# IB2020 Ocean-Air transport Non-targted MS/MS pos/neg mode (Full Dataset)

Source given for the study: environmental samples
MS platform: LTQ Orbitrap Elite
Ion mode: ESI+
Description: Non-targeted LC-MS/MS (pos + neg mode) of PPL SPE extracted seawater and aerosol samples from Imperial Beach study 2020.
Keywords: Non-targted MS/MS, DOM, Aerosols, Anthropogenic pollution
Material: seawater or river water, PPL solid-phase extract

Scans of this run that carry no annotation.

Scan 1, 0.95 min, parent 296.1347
296.1321:100 180.1005:9 278.1007:3 278.0604:1 176.1263:1 250.1055:1 190.1053:1 279.0952:1 278.1371:1 250.0680:1 132.1006:1 260.0896:1 232.0589:1

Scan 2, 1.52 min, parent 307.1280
307.1285:100 289.1173:19 289.0822:4 261.1237:2 261.0879:2 245.1264:2 247.1098:2 263.1360:1 290.1013:1 271.1068:1 279.0984:1 243.0819:1 279.1331:1 263.1020:1 219.1124:1 185.1358:1 215.0695:1 240.8575:1 262.1073:1 245.0910:1 290.0647:1 218.0800:1 246.1121:1 272.0898:1 218.1176:1 150.0538:1 243.1120:1 191.0690:1 251.1032:1 289.1484:1 261.1471:1

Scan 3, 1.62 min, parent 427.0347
427.0334:100 269.1115:69 271.1271:28 299.1218:11 300.1293:5 285.1059:5 409.1209:3 244.0802:3 212.0541:3 257.0748:3 253.1167:3 213.0855:3 241.1167:3 283.1274:3 363.1181:2 203.0793:2 391.1121:2 239.1012:2 412.0080:2 381.1231:2 216.0849:1

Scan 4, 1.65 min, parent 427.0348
427.0336:100 269.1117:74 271.1273:28 299.1219:11 300.1302:6 285.1058:5 244.0802:4 241.1169:3 212.0539:3 253.1174:2 213.0856:2 257.0753:2 283.1272:2 409.1200:2 239.1020:2 363.1169:2 216.0852:2 412.0089:2 203.0782:2 391.1099:2

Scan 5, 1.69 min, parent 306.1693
289.1162:100 289.0796:16 261.1230:12 245.1270:9 263.1375:8 279.1324:7 261.0830:7 271.1057:7 290.1003:7 262.1043:7 263.1034:6 289.1488:6 279.0950:5 247.1056:4 244.0943:4 185.1341:4 246.0745:4 271.0687:3 246.1119:3 218.1155:3 265.1156:3 290.0630:3 77.0025:3 135.0791:3 218.0788:3 275.0992:3 272.0890:2 211.0404:2 109.0639:2 247.1302:2 262.1407:2

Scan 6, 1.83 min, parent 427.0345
427.0335:100 269.1115:71 271.1271:29 299.1218:11 300.1301:5 285.1064:5 244.0796:4 409.1208:4 241.1169:3 283.1268:3 212.0554:3 253.1162:3 213.0851:2 239.1010:2 391.1099:2 216.0844:2 237.0869:2 243.0972:2 203.0787:2 209.0923:1 363.1142:1

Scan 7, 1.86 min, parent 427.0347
427.0335:100 269.1116:70 271.1273:27 299.1219:11 285.1063:5 300.1295:4 241.1173:3 244.0794:3 283.1270:3 409.1203:3 213.0860:3 212.0546:3 257.0762:2 253.1164:2 363.1161:2 216.0850:2 239.1015:2 391.1068:2 243.0960:2

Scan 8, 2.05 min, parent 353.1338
353.1300:100 335.1205:48 335.0836:17 307.1254:13 335.1577:10 317.1092:10 293.1097:7 336.1039:7 289.1146:6 291.1314:5 307.0882:5 318.0939:5 290.0978:5 190.1070:4 321.1041:3 309.1403:3 246.1102:3 308.1092:3 317.0731:3 317.1467:3 136.0745:3 311.1216:3 263.1377:2 294.0939:2 279.0973:2 261.1185:2 265.1158:2 263.0999:2 309.0972:2 275.0992:2 293.0706:2 325.1376:2 292.1149:2 217.0828:2 220.0934:2 189.0886:2

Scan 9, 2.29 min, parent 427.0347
427.0338:100 269.1118:71 271.1273:29 299.1219:13 285.1064:6 300.1303:6 244.0799:4 257.0754:4 212.0539:3 241.1178:3 409.1664:3 213.0865:3 283.1274:2 363.1173:2 237.0856:2 253.1177:2 381.1291:2 209.0922:2 239.1015:2 409.1150:2 391.1045:2 203.0786:2 412.0090:2

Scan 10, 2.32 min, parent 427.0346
427.0335:100 269.1116:68 271.1272:28 299.1219:13 285.1063:6 300.1299:5 244.0799:4 241.1168:4 257.0752:3 213.0854:3 283.1270:3 253.1171:3 212.0540:3 239.1006:2 237.0854:2 203.0776:2 409.1127:2 409.1666:2 209.0907:2 332.1191:1

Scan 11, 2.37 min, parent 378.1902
378.1890:100 360.1079:7 360.1451:7 332.1147:4 361.1382:3 300.0662:2 350.1208:2 314.1029:2 342.1345:2 334.1725:2 272.0725:1 333.1430:1 304.1186:1 332.1529:1 342.2268:1 360.1821:1 342.0972:1 316.1573:1 334.1334:1 318.1374:1 361.0997:1 244.1521:1 102.0547:1 298.1067:1 272.1284:1 318.0970:1 270.1127:1 286.1078:1 289.1164:1 262.1646:1 315.1322:1 288.1269:1 316.1236:1 280.1888:1 314.1744:1 296.0540:1

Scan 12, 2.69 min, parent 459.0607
198.9603:100 261.1066:92 260.0988:50 201.0859:44 72.0562:12 427.0351:10 231.0958:9 331.1477:9 129.1013:7 229.0809:7 269.1116:5 387.0025:5 441.1737:4 275.1239:4 441.1251:4 213.0876:4 231.1678:4 176.1267:3 89.0588:3 84.0801:3 271.1269:2 133.0845:2

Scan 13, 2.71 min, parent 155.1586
155.1580:100 121.0972:76 92.0597:28 91.0534:16 93.0658:2

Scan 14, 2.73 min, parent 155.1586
155.1579:100 121.0971:72 92.0596:27 91.0534:16

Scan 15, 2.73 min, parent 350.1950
350.1954:100 332.1143:5 332.1560:3 332.1862:2 304.1186:2 333.1438:1 318.0996:1 286.1042:1 290.1014:1 314.1028:1 322.1252:1 304.1559:1 305.1491:1 333.1078:1 314.1388:1 332.0756:1 290.1417:1 306.1722:1

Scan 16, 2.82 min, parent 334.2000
334.1980:100 316.1122:7 288.1202:2 316.1527:2 317.1099:1 236.1624:1 288.0827:1 228.0634:1 316.1885:1 317.1469:1 316.0800:1 298.1024:1 274.1017:1 306.1331:1 244.0937:1 182.1160:1 274.1785:1 176.1052:1 289.1161:1 270.1118:1 272.1264:1 292.1190:1 272.1622:1

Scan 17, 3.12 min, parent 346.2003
346.1987:100 328.1212:2 300.1247:1 329.1472:1 328.1548:1 318.1375:1 248.1620:1 302.1406:1 286.1090:1

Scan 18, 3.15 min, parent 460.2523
442.2407:100 460.2574:61 380.2407:44 133.0850:20 328.2099:18 89.0588:12 442.1548:11 398.2513:10 442.1946:6 177.1111:5 362.2304:5 414.1634:4 424.1443:4 424.2307:4 428.1418:4 216.1220:4 354.2252:3 152.0702:3 443.1411:3 396.1518:3 398.1662:2 361.1261:2 400.1417:2 147.0789:2 168.0657:2 86.0597:2

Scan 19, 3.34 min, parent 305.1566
305.1536:100 287.1378:26 229.1324:10 273.1220:7 287.1018:2 288.1225:2 175.0960:2 259.1049:2 259.1411:2 261.1597:1 245.1259:1 231.0974:1 277.1555:1 277.1180:1 260.1281:1 217.0826:1 245.0903:1 241.1187:1 213.0903:1 122.0594:1 215.1061:1 164.0700:1 288.0867:1 189.0906:1 203.1062:1 260.0917:1 199.1120:1 201.0900:1 231.1377:1 217.1221:1 213.1272:1 187.1105:1 242.1166:1

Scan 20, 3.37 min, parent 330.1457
330.1431:100 312.1339:6 182.1166:2 171.1485:1 152.1064:1

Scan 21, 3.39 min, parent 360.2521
360.2523:100 330.2406:7 331.2442:1

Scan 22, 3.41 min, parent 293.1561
293.1558:100 171.1198:88 172.1232:6 275.1456:5 105.0328:4 153.1094:2

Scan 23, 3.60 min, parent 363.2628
363.2622:100 346.1273:1

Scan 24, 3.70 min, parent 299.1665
141.0724:100 299.1677:84 123.1160:59 173.1314:20 211.1504:16 81.0692:11 253.1223:10 159.0465:9 93.0691:9 121.1002:8 185.0619:7 281.1171:7 271.1327:7 233.1519:7 107.0848:7 211.0777:7 163.1470:7 187.1473:7 163.0745:7 111.0434:6 239.1066:5 281.1500:5 135.0795:5 151.0567:4 95.0848:4 177.0901:4 225.0917:4 211.1120:4 267.1127:4 271.1028:4 281.0887:4 89.0228:4 257.1110:4 253.1578:3 131.0848:3 197.1315:3

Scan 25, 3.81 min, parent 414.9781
397.1749:100 203.0372:96 369.1798:54 397.0927:53

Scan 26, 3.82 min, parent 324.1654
324.1660:100 306.1319:11 306.2044:7 306.0954:6 291.9815:5 278.1366:5 306.1685:4 306.2406:3 260.1263:3 264.1217:2 278.1013:2 288.0859:2 288.1223:2 292.1144:2 260.0912:2 246.1093:2 292.1898:2 256.1904:1 232.0945:1 244.0958:1 124.0745:1 288.1583:1 292.0788:1 250.1286:1 262.1426:1 274.1062:1 262.1078:1 263.9864:1 261.1102:1 250.1067:1

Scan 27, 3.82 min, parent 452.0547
280.1524:100 266.1368:26 325.1498:12 252.1213:10 434.1815:9 434.1282:7 206.1158:7 238.1059:6 225.0987:5 406.1484:5 416.1635:5 310.1266:5 324.1402:4 222.1472:4 388.1371:4 166.0851:4 434.2155:3 392.1303:3 192.1015:3 452.0486:3 388.1737:3 248.1267:3 88.0385:3 252.1585:3 220.1310:3 180.1003:3 416.2050:3 420.1626:3 374.1212:3 227.9499:3 126.0537:3 370.1282:2 234.1481:2 406.1902:2 140.0697:2 392.1681:2

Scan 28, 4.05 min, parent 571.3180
571.3195:100 553.1600:5 115.0765:4 381.7775:4 547.3181:3 364.2386:3 524.5466:3 282.0586:3 317.1017:3 303.7874:3 367.3932:3 161.0953:3 308.8535:2 137.9559:2 378.4462:2 174.8901:2 72.0801:2 142.9093:2 95.0156:2 270.7213:2 104.0023:2 79.8883:2

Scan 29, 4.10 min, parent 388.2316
388.2368:100 370.2204:22 283.1888:16 88.0385:14 213.1108:10 265.1779:9 352.2110:7 317.1727:7 250.0747:5 326.2307:5 335.1837:4 247.1675:4 310.1982:3 370.1696:3 334.1992:3 299.1634:3 195.1006:2 308.2207:2 370.1286:2 125.0587:2 342.1356:2 289.1783:1 107.0849:1 219.1376:1 281.1521:1 239.1269:1 255.1580:1 342.1729:1 360.1438:1 171.0641:1 271.1673:1 328.2094:1 179.1064:1 229.1584:1 109.0645:1 135.1165:1

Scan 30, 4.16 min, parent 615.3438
615.3419:100 614.3395:22

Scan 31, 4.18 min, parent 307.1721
185.1355:100 307.1718:69 186.1388:8

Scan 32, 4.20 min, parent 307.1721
185.1354:100 307.1716:73 186.1387:8

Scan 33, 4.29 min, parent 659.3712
659.3687:100 658.3663:69

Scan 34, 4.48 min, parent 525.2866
525.2846:100 524.2728:11

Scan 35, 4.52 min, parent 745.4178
745.4143:100

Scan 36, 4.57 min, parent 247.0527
247.0521:100 187.1105:1 229.1181:1 201.1263:1 176.1060:1 201.0893:1 205.1206:1 227.0481:1 173.0952:1 219.1375:1 187.0739:1 229.1909:1 219.1011:1 159.1164:1 219.0586:1 229.0853:1 229.0982:1

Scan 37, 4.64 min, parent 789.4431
789.4406:100 789.5643:3 789.6217:3

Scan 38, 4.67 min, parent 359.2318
359.2327:100 205.1322:31 135.0795:13 206.1359:9 161.0949:8 164.1059:7 107.0846:6 136.1112:5 343.2068:5 341.2198:5 196.1320:4 149.0950:4 160.1111:4 342.2061:4 122.0954:4 316.2639:4 133.1002:4 312.1932:4 176.1061:3 178.1217:3 313.1993:3 96.0800:3 188.1049:2 264.1575:2 136.0837:2 208.1324:2 225.1594:2 248.1645:2 165.1103:2 162.0993:2 223.1443:2 251.1382:2 260.1998:2 315.2428:1 146.0962:1 190.1221:1

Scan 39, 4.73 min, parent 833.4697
833.4660:100 833.5989:5 833.6630:4

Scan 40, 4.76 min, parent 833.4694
833.4653:100
